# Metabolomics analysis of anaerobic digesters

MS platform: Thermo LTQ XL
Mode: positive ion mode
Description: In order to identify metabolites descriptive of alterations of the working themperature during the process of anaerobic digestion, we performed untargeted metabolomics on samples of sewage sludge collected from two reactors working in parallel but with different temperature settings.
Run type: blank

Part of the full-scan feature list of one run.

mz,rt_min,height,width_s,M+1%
104.106,11.40,1.6e4,12,-
286.122,11.41,4.3e4,13,-
455.347,11.43,9.3e3,27,-
324.076,11.44,3.0e4,13,-
289.112,11.44,3.0e4,8,-
324.060,11.44,2.2e4,21,-
59.073,11.44,7.5e3,16,-
286.107,11.46,7.1e4,28,-
382.028,11.46,8.9e3,13,-
338.967,11.46,6.7e3,5,-
286.097,11.47,2.8e4,16,-
104.992,11.47,1.9e4,4,-
60.045,11.49,9.7e3,10,-
163.132,11.49,6.8e3,11,-
194.117,11.50,2.2e4,14,-
354.941,11.50,1.0e4,20,-
269.105,11.50,8.2e3,13,-
168.122,11.50,5.7e3,8,-
467.622,11.52,1.5e4,5,-
122.964,11.52,6.6e3,8,-
286.091,11.53,1.2e4,24,-
158.985,11.53,8.3e3,10,-
59.061,11.55,7.5e3,10,-
98.975,11.55,6.7e3,13,-
136.940,11.56,3.1e5,11,-
123.091,11.56,2.5e5,37,-
112.895,11.56,2.4e4,13,-
146.099,11.56,9.9e3,21,-
286.084,11.58,1.2e4,10,-
601.189,11.58,8.5e3,20,-
286.100,11.59,2.4e4,17,-
164.115,11.59,2.0e4,27,-
268.082,11.59,1.1e4,19,-
164.099,11.59,1.1e4,10,-
256.964,11.61,1.3e4,20,-
124.086,11.61,8.7e3,16,-
311.095,11.61,8.3e3,12,-
324.052,11.61,7.0e3,5,-
60.057,11.61,6.9e3,13,-
104.107,11.62,2.0e4,14,-
268.099,11.62,1.7e4,6,-
316.985,11.62,1.0e4,22,-
83.060,11.62,8.1e3,6,-
241.049,11.62,8.1e3,10,-
242.087,11.65,3.1e4,68,-
94.929,11.65,7.9e3,11,-
136.940,11.67,3.4e5,9,-
88.075,11.67,1.2e5,29,-
285.973,11.67,1.6e4,166,-
594.205,11.67,8.3e3,11,-
286.137,11.68,1.2e4,10,-
328.063,11.68,9.4e3,6,-
164.120,11.68,8.8e3,11,-
172.152,11.68,8.6e3,10,-
309.098,11.70,3.0e4,27,-
610.177,11.70,2.6e4,30,-
286.087,11.70,9.6e3,21,-
59.047,11.70,5.6e3,4,-
354.941,11.71,1.0e4,9,-
269.104,11.71,8.3e3,16,-
193.142,11.71,7.4e3,21,-
398.002,11.73,2.2e4,6,-
287.108,11.73,1.4e4,8,-
104.992,11.73,1.2e4,30,-
306.263,11.73,1.1e4,6,-
96.921,11.73,9.8e3,28,-
139.991,11.73,6.0e3,8,-
64.015,11.74,3.1e5,7,-
326.067,11.74,1.4e5,78,-
146.093,11.74,1.8e4,14,-
183.047,11.74,1.8e4,7,-
207.159,11.74,8.1e3,26,-
166.106,11.76,1.0e5,15,-
324.060,11.76,1.8e4,13,-
321.131,11.76,1.4e4,6,-
458.635,11.77,2.6e4,12,-
104.106,11.77,2.0e4,29,-
294.929,11.77,1.9e4,46,-
467.622,11.77,1.2e4,8,-
218.943,11.77,1.1e4,20,-
325.072,11.79,1.6e5,78,-
268.103,11.79,5.4e4,69,-
382.028,11.79,1.2e4,31,-
391.284,11.79,1.1e4,40,-
263.178,11.79,1.1e4,17,-
327.070,11.80,1.2e4,34,-
270.093,11.80,1.1e4,18,-
193.145,11.80,8.7e3,5,-
277.105,11.80,7.0e3,7,-
74.096,11.81,1.1e5,12,-
237.978,11.81,7.2e3,11,-
286.094,11.83,1.5e4,22,-
346.051,11.83,1.1e4,15,-
124.086,11.83,8.0e3,4,-
289.120,11.83,5.7e3,8,-
286.254,11.84,1.7e4,180,-
151.096,11.84,1.0e4,19,-
286.107,11.86,7.7e4,21,-
324.078,11.86,2.2e4,20,-
399.999,11.86,1.5e4,60,-
